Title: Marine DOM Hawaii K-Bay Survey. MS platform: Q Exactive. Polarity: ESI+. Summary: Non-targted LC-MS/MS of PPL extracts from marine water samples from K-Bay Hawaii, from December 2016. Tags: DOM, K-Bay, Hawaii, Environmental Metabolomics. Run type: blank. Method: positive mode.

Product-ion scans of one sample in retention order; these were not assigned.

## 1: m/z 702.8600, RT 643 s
87.044:3 89.060:3 90.977:45 158.964:56 184.073:6 226.952:100 227.955:5 294.938:4 362.927:21 430.914:6

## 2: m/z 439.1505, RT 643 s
87.044:33 89.060:2 90.977:6 357.147:12 358.150:4 371.163:100 372.167:29

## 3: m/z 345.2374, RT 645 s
81.070:2 90.920:2 90.977:39 95.085:2 218.125:2 236.908:3 331.217:3 345.238:100

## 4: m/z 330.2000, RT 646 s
83.060:8 124.087:82 125.071:3 125.090:5 148.087:13 153.004:2 155.019:6 165.114:64 166.098:28 166.116:7 171.014:33 172.014:6 207.124:100 208.127:19 239.113:9

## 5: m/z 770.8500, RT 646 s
90.977:43 158.964:50 184.073:2 226.952:100 227.955:4 294.939:5 362.927:22 430.915:11

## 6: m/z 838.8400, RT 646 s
87.044:2 90.977:28 158.964:40 226.952:100 227.956:5 294.937:5 362.927:26 430.914:17

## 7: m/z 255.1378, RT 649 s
80.948:3 89.060:3 91.930:1 93.892:1 129.987:5 133.086:2 138.857:1 156.032:1 167.086:1 186.888:1 202.098:1 213.037:13 214.040:3 239.150:3 240.115:3 255.138:100

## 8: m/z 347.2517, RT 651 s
89.060:4 90.977:10 97.101:3 111.117:3 132.081:3 133.086:2 151.096:12 174.128:88 175.131:14 347.252:100

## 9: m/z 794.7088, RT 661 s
87.044:1 117.091:1 227.930:1 447.855:1 513.439:50 514.444:19 794.711:100

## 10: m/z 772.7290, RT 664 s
210.186:100 211.189:12 227.212:26 228.216:2 474.431:6 475.434:2 491.458:17 492.461:7

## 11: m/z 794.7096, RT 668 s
513.439:42 514.443:15 794.711:100

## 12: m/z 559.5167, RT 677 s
90.977:1 135.003:1 559.517:100

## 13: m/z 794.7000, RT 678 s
90.977:5 91.927:4 158.964:4 161.975:2 216.923:2 226.952:4 260.831:2 274.927:2 313.269:2 359.201:2 513.439:49 514.444:20 572.861:4 794.712:100

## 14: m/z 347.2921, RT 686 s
91.923:2 91.929:2 105.902:2 119.926:2 347.292:100

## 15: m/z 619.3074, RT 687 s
90.976:2 91.926:2 99.066:2 129.988:3 145.183:2 166.842:2 355.656:2 455.080:2 476.793:2 499.362:14 500.364:6 539.346:2 619.305:100

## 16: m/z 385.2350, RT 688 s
76.893:4 80.948:4 87.044:5 90.977:7 91.926:5 104.008:4 107.967:100 147.015:5 175.953:10 181.949:5 239.996:4 371.029:5 385.238:81

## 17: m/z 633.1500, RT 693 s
90.977:81 104.037:5 107.967:23 123.081:6 158.964:59 226.952:83 243.942:10 282.282:7 282.896:6 300.681:6 362.926:11 633.151:100

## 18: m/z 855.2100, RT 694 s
87.044:4 90.977:8 91.057:9 107.967:2 158.964:14 167.056:2 225.043:2 226.951:26 243.942:5 285.008:2 286.011:1 287.008:6 300.062:2 301.059:4 302.060:2 355.069:4 356.072:5 357.069:6 358.068:4 359.068:2 361.028:5 362.929:1 379.919:2 430.913:2 433.087:2 447.905:2 839.141:1 855.207:100

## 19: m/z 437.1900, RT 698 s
76.055:2 80.948:34 89.060:4 90.977:47 91.928:3 95.932:2 96.923:2 102.083:2 102.878:2 104.008:3 105.016:2 107.967:27 133.086:4 147.013:3 158.964:20 175.954:3 216.923:32 226.952:11 233.027:3 239.149:3 243.941:3 295.361:2 303.118:3 437.193:100

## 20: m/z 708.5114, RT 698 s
80.948:10 90.977:32 107.967:12 158.964:32 187.871:5 216.923:27 226.952:32 233.025:6 243.105:5 243.942:8 369.886:6 383.139:21 439.203:39 440.208:7 461.191:6 495.265:70 496.266:25 535.681:5 551.328:89 552.330:23 607.390:64 608.393:39 663.453:100 664.454:59

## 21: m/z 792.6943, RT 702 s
80.948:1 90.977:2 130.159:1 158.964:2 216.923:1 226.952:3 511.345:1 511.423:24 512.427:8 513.439:23 514.442:8 792.695:100

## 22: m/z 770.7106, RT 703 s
90.977:18 95.086:4 158.964:24 210.185:100 211.189:13 226.952:53 227.212:24 227.955:2 228.215:3 294.938:2 313.273:2 362.926:11 430.914:4 472.415:3 474.430:3 489.441:8 491.457:9 492.462:3

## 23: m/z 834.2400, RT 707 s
89.060:9 90.977:15 91.057:100 149.045:14 158.964:13 167.055:45 221.084:13 225.043:28 226.043:9 226.951:31 239.095:65 240.095:20 241.092:15 285.009:40 286.008:20 287.008:20 299.061:80 300.061:38 301.058:39 344.979:11 355.070:78 356.071:50 357.069:57 358.069:11 359.029:17 360.029:10 361.027:15 373.080:12

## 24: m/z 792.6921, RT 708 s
80.948:2 90.977:6 130.159:4 158.964:6 216.922:7 219.081:1 226.952:9 385.180:5 406.300:1 453.165:1 511.423:20 512.427:8 513.438:25 514.441:11 521.155:1 792.696:100

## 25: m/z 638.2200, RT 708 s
81.031:3 87.044:100 90.095:3 90.977:16 91.925:4 126.026:3 127.135:2 129.988:11 158.964:6 162.997:26 164.103:3 185.926:3 226.952:5 230.986:7 265.962:10 283.263:31 298.973:19 309.326:14 310.308:19 311.293:25 365.095:3 437.754:3 492.788:4

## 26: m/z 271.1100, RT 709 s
90.977:5 105.954:4 124.087:7 128.956:3 135.003:86 148.087:19 149.070:4 162.998:24 173.903:4 184.888:5 189.113:7 225.109:5 230.140:100 230.984:4 231.124:40 231.264:4 254.248:21

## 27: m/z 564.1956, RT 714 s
90.977:13 93.923:2 107.127:3 107.967:9 118.918:3 142.938:3 152.815:3 158.964:3 226.952:3 281.295:34 282.279:100 299.305:24 309.327:31 310.310:91 327.337:25 367.064:3

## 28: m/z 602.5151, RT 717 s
90.977:2 97.088:2 162.998:4 195.972:3 221.064:2 263.957:4 298.973:3 320.256:38 321.261:5 331.942:2 483.366:4 557.501:3 602.517:100

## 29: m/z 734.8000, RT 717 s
90.977:46 158.964:58 226.929:3 226.952:100 227.955:3 294.938:3 362.926:15 430.915:2 523.605:2 615.437:4

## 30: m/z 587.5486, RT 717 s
80.948:1 81.031:1 87.044:7 90.977:1 117.091:1 158.964:1 162.998:1 216.923:2 226.952:1 385.179:2 565.379:2 565.880:1 587.549:100

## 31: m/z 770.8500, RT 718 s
90.977:34 158.964:47 210.186:8 226.952:100 226.974:4 227.956:3 294.938:3 340.247:2 362.926:22 395.776:2 430.912:9 671.252:2

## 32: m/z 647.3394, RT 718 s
85.917:1 90.977:2 95.085:2 101.922:2 283.261:3 301.752:2 488.765:2 508.036:2 527.389:10 528.393:4 642.452:2 647.337:100

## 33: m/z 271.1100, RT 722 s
84.871:4 89.034:4 90.977:6 124.087:15 135.003:97 136.006:5 148.086:6 149.071:5 162.998:38 184.889:18 230.091:5 230.140:100 231.124:37 254.248:23

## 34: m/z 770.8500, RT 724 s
90.977:37 158.964:53 210.185:2 226.952:100 227.956:4 294.938:3 362.926:23 430.914:10

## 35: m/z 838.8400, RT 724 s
87.044:8 90.977:27 158.964:44 226.952:100 227.955:3 294.938:4 362.927:30 363.931:2 430.914:22

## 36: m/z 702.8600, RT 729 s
87.044:3 90.977:38 158.964:47 226.952:100 227.955:4 294.938:5 362.926:18 430.914:4

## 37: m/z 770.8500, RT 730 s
90.977:41 158.964:55 210.185:7 226.952:100 227.954:4 294.938:4 362.927:22 430.915:11

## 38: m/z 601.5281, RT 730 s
80.971:1 90.977:3 107.967:3 140.133:2 158.965:3 162.998:6 226.953:4 320.256:13 535.865:2 601.530:100

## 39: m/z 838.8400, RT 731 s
87.044:7 90.977:26 158.964:44 226.952:100 227.955:4 294.938:5 362.926:23 430.914:18

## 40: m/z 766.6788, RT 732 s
90.977:5 158.964:6 226.951:7 485.408:47 486.412:16 744.159:1 766.680:100

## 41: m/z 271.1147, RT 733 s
90.976:3 124.087:4 135.003:56 148.086:7 149.071:2 162.998:12 184.889:4 225.110:3 230.140:39 231.124:17 254.247:9 271.115:100

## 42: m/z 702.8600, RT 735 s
90.977:35 158.964:47 226.952:100 227.955:4 294.938:6 362.926:21 430.913:4

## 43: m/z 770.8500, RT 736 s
90.977:35 158.964:46 226.952:100 227.955:5 294.938:4 362.927:21 430.914:10

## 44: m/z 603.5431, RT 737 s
87.044:2 90.977:2 128.954:2 158.964:1 162.998:2 164.033:1 195.971:2 226.951:1 255.233:3 263.958:1 269.247:12 331.943:1 345.125:1 471.533:1 474.131:1 603.543:100

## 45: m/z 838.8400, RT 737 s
87.044:5 90.977:26 158.964:43 226.952:100 227.955:4 294.938:4 362.927:22 430.914:17

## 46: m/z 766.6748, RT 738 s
90.977:8 91.926:1 94.127:1 110.908:1 114.936:1 158.964:6 226.951:11 485.407:45 486.410:14 716.451:1 732.726:2 766.680:100

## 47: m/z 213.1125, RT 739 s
88.076:1 128.980:2 129.048:11 131.027:2 137.096:2 145.043:17 179.101:3 195.131:10 197.110:3 213.113:100

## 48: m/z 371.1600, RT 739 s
78.052:5 78.989:5 82.945:8 84.017:6 86.907:5 88.092:5 89.060:10 90.977:14 107.966:7 283.264:13 371.162:100

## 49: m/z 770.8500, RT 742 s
90.977:39 158.964:55 226.952:100 227.955:4 294.939:3 362.927:23 430.913:11

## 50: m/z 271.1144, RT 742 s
90.976:2 124.087:6 135.003:52 136.007:2 148.087:3 149.070:2 162.998:12 184.889:3 190.914:2 225.109:3 230.140:38 231.124:20 254.248:8 271.115:100

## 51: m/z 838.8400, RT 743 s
87.044:3 90.977:28 158.964:44 226.952:100 227.955:3 294.937:7 362.926:24 430.914:25
